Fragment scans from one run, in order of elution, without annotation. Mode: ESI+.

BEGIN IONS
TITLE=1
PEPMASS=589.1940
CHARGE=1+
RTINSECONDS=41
100.0769 20
201.0817 37
267.0965 18
295.0862 31
313.0966 52
323.0842 6
324.1557 51
325.1577 7
331.1078 80
339.0837 16
341.1830 28
357.0941 24
370.1555 91
371.1638 17
385.0905 24
429.2015 17
433.1871 80
434.1984 25
479.1745 10
507.1729 9
517.2074 32
518.2194 7
525.1860 24
526.1934 6
543.1887 70
544.2017 17
571.1948 18
589.1937 100
END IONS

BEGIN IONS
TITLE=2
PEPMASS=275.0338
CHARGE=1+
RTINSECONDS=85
83.0613 2
84.9604 3
86.0965 12
129.1036 6
170.9990 7
185.0123 12
203.0229 13
204.9365 2
208.9926 12
210.9542 6
210.9912 20
228.9676 2
228.9817 5
229.0020 100
230.0094 7
232.9288 10
234.9723 15
235.1731 2
247.0128 15
250.9402 4
252.9850 3
END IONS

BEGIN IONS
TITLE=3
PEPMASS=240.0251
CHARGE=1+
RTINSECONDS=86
81.0704 2
84.9604 4
89.0606 3
119.1463 2
191.0298 34
194.9461 13
195.1245 3
214.0484 4
217.0089 100
217.9630 12
218.0155 13
221.9170 2
223.0110 3
229.0033 3
235.0191 15
240.0285 17
END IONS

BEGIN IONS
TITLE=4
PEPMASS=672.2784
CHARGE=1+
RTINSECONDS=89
84.0816 2
171.0234 1
173.0397 3
175.0554 2
225.0348 1
227.0513 4
228.0572 1
229.0666 2
231.0803 2
237.0359 4
239.0478 4
241.0305 3
241.0643 4
255.0468 5
257.0580 7
270.0588 3
295.0780 4
327.0660 1
337.1372 1
344.1676 1
472.1705 3
554.1762 4
554.2609 3
572.2613 11
573.2777 3
654.2778 1
655.2649 1
672.2778 100
END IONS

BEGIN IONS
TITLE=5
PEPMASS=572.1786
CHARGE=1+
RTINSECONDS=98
111.8977 6
124.1607 7
152.9933 7
256.0541 8
258.0450 10
270.0549 7
290.0591 9
324.1456 7
461.1632 7
472.1622 100
473.1734 26
554.1782 33
572.1778 64
END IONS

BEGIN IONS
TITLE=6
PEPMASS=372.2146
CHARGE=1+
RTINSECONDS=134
86.0971 5
89.0599 17
90.9773 3
125.0928 2
128.1078 9
133.0785 2
133.0875 13
199.1098 4
217.1187 100
218.1246 12
296.0120 2
308.9622 3
326.9752 2
END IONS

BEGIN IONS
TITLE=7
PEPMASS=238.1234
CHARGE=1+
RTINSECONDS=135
84.9604 2
87.0450 7
89.0605 8
90.9773 2
99.0449 2
105.0704 2
120.0821 3
133.0869 2
149.0609 2
153.0922 3
177.0926 2
194.0969 14
195.1027 2
238.1227 100
END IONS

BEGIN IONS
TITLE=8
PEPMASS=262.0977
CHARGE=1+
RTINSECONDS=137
84.9603 1
90.9767 2
105.0344 1
217.0762 2
235.0868 3
240.9115 1
262.0972 100
END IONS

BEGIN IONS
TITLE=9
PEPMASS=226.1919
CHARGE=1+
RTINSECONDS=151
83.0500 5
84.9599 94
90.9778 14
102.9715 18
105.0344 12
105.9360 5
106.0663 4
109.1020 3
116.9732 3
117.9808 3
128.9517 5
134.0142 5
143.9969 39
146.0614 3
146.9627 5
154.1247 13
155.0591 3
161.9720 13
162.0075 100
163.0039 4
163.9407 40
170.0836 15
172.0419 16
180.0200 6
181.1362 4
181.9509 24
186.9591 11
220.0316 4
END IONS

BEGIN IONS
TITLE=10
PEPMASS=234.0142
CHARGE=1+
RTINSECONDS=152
84.9605 16
88.0223 5
105.0343 4
124.0878 4
153.0806 18
167.0226 3
170.9593 3
177.0556 4
179.1093 18
186.0571 3
190.0239 100
191.0292 4
210.9532 21
222.0661 3
228.9643 13
229.0305 5
234.0138 46
END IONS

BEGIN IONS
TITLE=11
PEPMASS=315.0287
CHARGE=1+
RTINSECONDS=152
84.9598 44
102.9715 8
106.0655 13
133.0659 3
172.0411 6
193.0202 7
199.0379 8
202.0174 33
211.0313 12
220.0283 100
221.0350 9
222.0510 14
226.0492 19
232.9322 9
238.0390 19
249.0615 27
250.9406 5
264.0177 51
265.0252 8
274.0018 44
275.0104 7
282.0000 4
282.0281 77
283.0314 12
291.9824 4
292.0124 79
293.0200 10
293.0557 47
END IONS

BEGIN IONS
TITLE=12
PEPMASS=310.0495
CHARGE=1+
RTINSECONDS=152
120.0820 2
136.0771 3
172.0408 3
193.0198 12
197.0142 2
202.0174 31
203.0232 4
211.0279 20
220.0284 100
221.0348 9
226.0013 8
238.0385 18
244.0084 35
245.0132 3
264.0178 47
265.0249 3
267.0269 4
282.0003 4
282.0281 72
283.0367 7
287.0374 3
288.0016 4
288.9308 2
305.0464 5
END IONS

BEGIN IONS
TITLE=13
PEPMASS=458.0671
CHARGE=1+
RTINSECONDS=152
86.0972 3
172.0424 9
193.0194 3
202.0175 48
203.0230 6
211.0316 9
220.0283 100
221.0351 8
238.0383 13
264.0219 11
282.0283 15
347.0774 2
391.0648 4
435.0585 7
END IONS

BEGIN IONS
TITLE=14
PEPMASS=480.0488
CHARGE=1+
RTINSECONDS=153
172.0403 6
224.0033 8
242.0121 10
243.1482 5
286.0045 27
413.0426 100
414.0529 26
457.0396 32
458.0417 8
475.0442 7
END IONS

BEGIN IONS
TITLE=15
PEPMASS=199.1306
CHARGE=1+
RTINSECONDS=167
88.9685 22
90.9485 7
97.0085 9
100.0756 13
106.9920 13
107.9517 9
114.9727 8
115.9802 3
125.0026 35
125.9625 14
128.9507 100
131.9743 17
135.9454 35
140.0721 6
146.9613 77
149.9867 7
153.9561 21
155.9765 7
158.0031 14
158.9613 36
159.9706 8
169.9791 3
176.0134 10
176.9740 12
176.9848 8
177.9587 7
177.9796 9
199.1304 59
END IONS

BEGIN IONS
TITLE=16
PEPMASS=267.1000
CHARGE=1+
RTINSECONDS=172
78.0900 3
80.9485 6
84.0818 16
84.9597 35
86.0973 17
105.0340 4
109.1031 3
113.0603 4
136.0635 17
138.1277 39
145.8606 3
204.9181 4
204.9362 16
220.8900 4
220.9097 18
222.9468 5
240.0941 13
258.1010 100
259.1086 14
267.1028 8
END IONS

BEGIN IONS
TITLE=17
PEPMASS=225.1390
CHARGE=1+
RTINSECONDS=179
84.9598 42
90.9767 23
93.0709 4
95.0864 4
97.9922 2
101.9512 4
102.9704 8
109.1021 3
113.9648 2
116.0028 2
117.9811 3
120.9817 2
123.0818 7
124.0874 2
134.0134 2
143.9968 24
152.1087 4
158.9652 2
159.9708 2
160.9889 3
161.9719 6
162.0074 63
163.0036 2
165.0564 4
180.0206 7
182.0865 6
195.0913 3
225.1377 100
END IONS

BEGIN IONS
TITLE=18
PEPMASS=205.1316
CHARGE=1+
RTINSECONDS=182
84.9607 5
91.0549 3
105.8608 3
107.0611 3
113.9643 10
115.9650 4
116.0542 12
131.9755 4
139.9831 6
140.9839 4
141.9783 37
147.0806 28
148.0878 7
151.1266 3
165.1146 7
166.0499 100
178.1207 37
205.1348 52
END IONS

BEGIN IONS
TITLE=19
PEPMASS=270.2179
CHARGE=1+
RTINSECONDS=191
81.0710 14
84.9606 72
91.8760 15
95.0863 23
133.1032 12
133.9951 12
174.9028 18
192.9111 100
198.1505 31
204.9353 16
206.9323 20
210.9247 66
220.9088 54
224.9424 50
238.9174 41
248.9047 95
266.9145 53
END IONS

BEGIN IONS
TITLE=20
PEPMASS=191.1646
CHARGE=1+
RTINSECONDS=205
80.9459 5
91.0549 3
100.0254 7
105.0711 25
105.9642 35
107.9598 32
116.9663 47
123.0538 6
128.0195 82
129.0210 10
133.0649 73
134.0696 3
139.9824 64
140.0312 10
140.9830 6
141.9806 5
146.0317 17
149.9543 5
151.9510 7
151.9802 4
154.9717 4
164.0718 5
165.0636 76
167.9795 100
168.0257 10
168.9804 16
169.9623 4
169.9762 5
END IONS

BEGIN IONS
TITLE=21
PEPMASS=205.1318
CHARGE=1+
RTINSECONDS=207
91.9112 3
107.0612 7
113.9648 15
115.9647 5
116.0023 3
116.0542 16
117.8673 4
119.0868 3
124.0879 5
128.9516 4
131.9754 4
139.9837 4
141.9781 23
147.0806 32
148.0872 8
151.1872 3
164.9952 3
165.1146 8
166.0500 100
178.1224 6
205.1341 18
END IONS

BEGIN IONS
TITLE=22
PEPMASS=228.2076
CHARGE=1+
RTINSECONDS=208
80.9489 13
84.9602 17
86.0609 17
101.0846 57
105.9356 21
109.1030 11
116.1085 16
128.9520 31
138.0561 14
146.9631 18
147.1179 19
148.0880 16
163.9405 95
166.0017 22
170.0833 76
176.9399 18
179.9516 13
181.9509 100
183.1515 22
186.9583 26
187.9903 14
195.1396 20
END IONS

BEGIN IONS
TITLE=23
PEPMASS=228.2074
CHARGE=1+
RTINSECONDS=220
76.0498 13
80.9023 14
84.9605 73
88.9532 15
97.9418 16
119.9770 20
128.9518 30
148.0880 22
159.0095 20
163.9305 17
163.9424 100
163.9662 17
166.0021 20
170.0825 37
171.8255 18
177.0200 26
181.9535 61
211.1274 20
228.2109 29
END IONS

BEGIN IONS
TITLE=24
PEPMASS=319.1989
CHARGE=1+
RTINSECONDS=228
80.9487 4
102.9254 2
105.0155 2
238.8332 2
256.9100 2
257.1095 3
319.1988 100
END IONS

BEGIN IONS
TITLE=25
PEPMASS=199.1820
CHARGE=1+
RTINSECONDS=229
76.9284 4
80.9487 4
88.9685 22
90.9485 6
100.0756 17
106.9930 8
107.9516 9
114.9727 4
115.9808 7
125.0027 19
125.9613 14
128.9508 100
131.9744 29
135.9456 37
140.0725 7
141.0758 4
146.9614 81
149.9848 13
153.9563 29
153.9773 3
155.9759 6
158.0049 8
158.9616 31
159.9709 9
176.9747 13
177.9583 4
177.9824 9
199.1803 27
END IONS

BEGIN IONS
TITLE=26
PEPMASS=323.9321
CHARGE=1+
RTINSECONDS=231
84.0817 12
142.9665 6
152.9120 7
204.0206 8
232.9318 37
250.9422 16
260.9348 8
282.9083 8
300.9191 9
308.3313 100
END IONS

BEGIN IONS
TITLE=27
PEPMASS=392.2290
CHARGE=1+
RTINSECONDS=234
90.9776 12
149.0235 100
150.0273 19
167.0364 9
232.9309 3
256.9086 2
281.9848 2
282.9088 3
298.2329 2
374.7589 2
END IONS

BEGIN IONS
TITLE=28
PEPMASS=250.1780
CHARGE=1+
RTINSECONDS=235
80.9480 57
84.9606 6
104.1081 31
139.8736 5
182.8418 5
187.0165 6
210.9541 6
218.9330 5
250.1775 100
END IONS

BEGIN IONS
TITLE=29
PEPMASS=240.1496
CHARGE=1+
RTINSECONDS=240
109.0648 4
136.1122 2
137.1154 3
138.0998 3
178.1229 25
179.1263 100
180.1292 19
240.1496 27
END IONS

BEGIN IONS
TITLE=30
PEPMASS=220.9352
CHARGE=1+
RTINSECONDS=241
90.9768 100
91.0499 2
91.0552 13
111.9692 3
119.0493 43
135.0458 12
139.9644 3
145.0662 4
153.9817 2
163.0390 29
163.0775 13
178.1228 44
END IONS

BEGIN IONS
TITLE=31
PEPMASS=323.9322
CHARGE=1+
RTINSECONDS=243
78.9232 3
82.9458 3
99.8641 3
105.9922 3
204.9378 3
232.9286 24
241.1677 3
250.9414 6
267.7585 3
274.9189 4
282.9095 5
308.3306 100
END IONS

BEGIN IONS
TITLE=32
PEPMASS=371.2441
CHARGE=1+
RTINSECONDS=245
75.8948 2
90.9776 4
91.9741 2
124.0889 28
125.0921 3
165.0910 2
254.1771 4
309.0698 9
312.1241 2
327.0819 13
329.1623 3
329.2000 12
371.2404 100
END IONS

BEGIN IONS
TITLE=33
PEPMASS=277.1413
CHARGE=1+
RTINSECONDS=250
80.9481 100
84.9606 9
90.9775 9
91.0552 6
105.0705 4
107.9677 5
117.0713 5
149.0252 16
204.0456 9
212.9495 8
213.9245 8
219.0608 33
230.9604 6
233.1342 6
235.1711 14
END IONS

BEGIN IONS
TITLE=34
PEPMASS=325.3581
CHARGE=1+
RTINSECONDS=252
181.1341 33
182.1386 4
207.1030 3
262.9305 3
265.1945 10
308.3307 79
309.3343 29
310.3511 15
325.3576 100
END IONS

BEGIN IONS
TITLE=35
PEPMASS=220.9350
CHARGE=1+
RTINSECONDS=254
84.9604 3
90.9768 100
91.0552 12
97.9924 2
111.9694 3
118.0423 2
119.0492 37
119.0869 2
135.0455 11
139.9644 3
152.0729 2
153.9823 2
157.9747 3
163.0392 24
163.0759 14
174.9866 3
178.1229 41
198.9794 2
END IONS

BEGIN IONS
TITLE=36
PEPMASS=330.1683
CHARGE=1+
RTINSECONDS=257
84.9604 6
90.9768 41
109.1023 5
124.0886 26
132.9883 5
165.1035 5
165.1157 26
166.0994 6
207.1242 37
213.2384 4
220.9388 19
237.9121 5
270.1466 40
271.1527 8
330.1673 100
END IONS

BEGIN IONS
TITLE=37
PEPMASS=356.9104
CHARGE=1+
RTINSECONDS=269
90.9767 100
124.0881 4
220.9348 77
288.9263 22
END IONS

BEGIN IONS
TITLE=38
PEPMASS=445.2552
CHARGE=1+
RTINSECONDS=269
91.0550 2
105.0700 46
106.0741 2
119.0870 5
143.0856 5
159.1063 2
160.1139 2
161.1324 4
171.1169 4
188.1435 100
189.1469 16
206.1542 3
368.2070 6
END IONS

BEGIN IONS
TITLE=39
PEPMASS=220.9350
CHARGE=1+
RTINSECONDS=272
90.9768 100
91.0501 2
91.0553 10
111.9693 3
117.0706 2
119.0492 38
133.0659 2
135.0458 10
145.0660 3
157.9755 2
163.0393 25
163.0756 15
178.1226 36
200.0000 2
END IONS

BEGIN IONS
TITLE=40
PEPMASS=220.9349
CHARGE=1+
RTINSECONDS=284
84.9605 3
90.9767 100
91.0552 9
101.0672 2
111.9691 3
119.0493 37
135.0453 4
157.9755 3
163.0391 29
163.0775 16
178.1227 41
180.0669 2
210.0586 2
END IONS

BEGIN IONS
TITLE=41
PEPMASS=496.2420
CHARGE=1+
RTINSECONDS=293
84.0132 2
87.0448 4
90.9775 2
95.0864 2
124.9376 46
131.1271 2
142.9500 10
167.9799 66
176.9942 2
185.9905 22
221.9021 2
279.1542 2
312.0667 2
313.7787 2
435.1885 20
436.1984 3
453.2072 11
496.2413 100
END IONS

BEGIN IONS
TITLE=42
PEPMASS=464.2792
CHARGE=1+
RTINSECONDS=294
81.0708 8
83.0864 7
93.0708 2
95.0865 9
97.1012 13
107.0864 3
109.1021 3
111.1178 2
121.1021 3
125.0974 7
135.1183 4
155.0119 4
209.0190 2
215.1280 30
216.1341 2
237.2247 2
271.1900 20
311.2575 100
325.2798 2
464.2798 25
END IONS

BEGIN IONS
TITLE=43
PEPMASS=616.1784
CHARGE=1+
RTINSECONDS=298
157.1029 2
240.1746 9
246.1454 1
258.1882 1
313.2768 2
314.2799 2
381.3689 1
385.2211 1
498.1528 11
499.1566 1
540.6659 1
557.1637 50
558.1671 24
559.1794 2
598.9204 1
616.1774 100
END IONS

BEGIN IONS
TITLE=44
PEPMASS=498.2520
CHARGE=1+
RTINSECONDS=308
81.0703 4
83.0864 5
90.9777 6
95.0862 5
97.1020 2
121.1022 2
124.9377 11
158.9663 7
167.9798 38
185.9929 6
226.9535 3
325.2734 38
326.2773 18
437.2041 100
438.2077 29
439.2127 2
455.2224 2
498.2560 42
END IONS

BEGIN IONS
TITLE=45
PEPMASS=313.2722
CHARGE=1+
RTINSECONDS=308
81.0709 4
83.0863 4
95.0866 5
98.9852 7
100.0757 9
109.1020 3
149.0614 4
268.0970 7
286.1114 4
296.2632 5
296.2992 100
296.3349 24
297.3023 14
297.3392 6
END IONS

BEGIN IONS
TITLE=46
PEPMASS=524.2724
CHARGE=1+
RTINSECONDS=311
124.9377 12
167.9799 42
184.8914 4
185.9928 5
252.8790 2
463.1592 4
463.2195 100
464.2233 31
524.2726 46
END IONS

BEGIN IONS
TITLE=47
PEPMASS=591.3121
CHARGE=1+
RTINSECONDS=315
81.0710 4
95.0861 4
104.9924 42
147.0084 4
165.0155 8
184.8915 18
252.8807 18
320.8692 17
395.1648 68
396.1736 9
421.1800 100
422.1924 18
493.3148 5
591.3149 20
END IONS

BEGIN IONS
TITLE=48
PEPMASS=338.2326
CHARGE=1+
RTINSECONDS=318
81.0708 2
83.0856 2
95.0855 4
109.1025 2
237.1122 4
293.1433 3
293.1743 51
294.1777 12
322.2869 3
322.3134 15
322.3462 100
323.3496 5
END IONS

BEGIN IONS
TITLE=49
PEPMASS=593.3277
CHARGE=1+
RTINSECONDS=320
81.0706 6
95.0865 7
104.9924 44
133.1027 7
135.0044 14
165.0152 17
175.1140 19
184.8906 6
203.0551 6
221.1200 8
237.1502 6
239.1303 7
252.8793 6
261.1271 24
281.1424 15
299.1532 13
310.3128 7
341.1666 13
367.1379 5
395.1648 100
396.1679 23
399.1987 31
423.1969 53
424.2047 8
467.2572 14
468.2600 6
497.3384 33
535.2982 16
END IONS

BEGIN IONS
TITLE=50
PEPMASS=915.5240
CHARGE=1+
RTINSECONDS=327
129.8441 2
179.0855 3
184.0767 3
379.0961 2
823.4828 5
915.5231 100
END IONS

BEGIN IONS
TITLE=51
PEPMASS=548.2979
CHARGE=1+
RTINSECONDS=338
83.0499 3
111.0454 4
119.0856 100
120.0889 11
133.0666 13
135.0814 2
246.2003 4
263.1278 7
292.2006 9
376.2605 14
377.2685 3
488.3847 13
489.3958 4
END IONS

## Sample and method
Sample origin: Zea mays with Bacillus subtilis
Acquired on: Q-Exactive
Preparation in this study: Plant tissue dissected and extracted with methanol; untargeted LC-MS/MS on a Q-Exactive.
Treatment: Bacillus subtilis inoculation
Extract: methanol
Material: corn plant tissue
Dataset: Corn-Bacillus Interaction V
Keywords: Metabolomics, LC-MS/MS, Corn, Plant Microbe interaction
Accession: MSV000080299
